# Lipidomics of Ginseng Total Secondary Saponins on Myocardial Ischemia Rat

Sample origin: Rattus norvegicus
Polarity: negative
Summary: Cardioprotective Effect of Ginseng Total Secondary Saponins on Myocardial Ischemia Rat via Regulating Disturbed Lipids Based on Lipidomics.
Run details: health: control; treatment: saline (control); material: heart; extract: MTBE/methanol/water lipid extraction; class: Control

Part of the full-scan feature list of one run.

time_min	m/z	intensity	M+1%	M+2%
13.68	859.985	1.3e3	80	-
13.68	940.699	1.3e3	-	-
13.68	859.127	1.1e3	238	-
13.70	1063.653	9.5e3	60	-
13.70	710.630	5.5e3	-	-
13.70	898.700	4.8e3	70	-
13.70	736.645	3.8e3	-	-
13.70	918.620	3.4e3	-	-
13.70	859.432	1.8e3	97	-
13.72	656.574	1.2e4	38	29
13.72	950.674	3.9e3	-	-
13.72	762.514	3.4e3	-	-
13.72	927.651	3.0e3	-	-
13.72	667.594	2.8e3	-	-
13.72	876.663	2.4e3	-	-
13.72	1063.485	2.0e3	-	-
13.72	859.274	1.4e3	-	-
13.74	856.688	9.0e3	69	23
13.74	718.634	8.0e3	-	-
13.74	696.614	6.8e3	-	-
13.74	684.588	6.1e3	-	-
13.74	1007.733	3.6e3	-	-
13.74	693.602	3.5e3	-	-
13.74	868.604	3.2e3	-	-
13.74	701.608	2.6e3	-	-
13.74	860.514	1.4e3	-	-
13.75	1032.758	9.9e3	53	-
13.75	940.797	2.2e3	-	-
13.75	856.597	1.6e3	-	-
13.77	941.684	8.6e3	76	28
13.77	1000.738	5.2e3	88	-
13.77	965.768	3.5e3	68	-
13.77	719.619	2.5e3	-	-
13.77	692.657	2.3e3	-	-
13.77	692.570	1.7e3	-	-
13.79	771.638	8.6e3	47	-
13.79	700.605	4.6e3	-	-
13.79	600.390	3.6e3	-	-
13.79	683.527	3.6e3	-	-
13.79	970.720	3.1e3	-	-
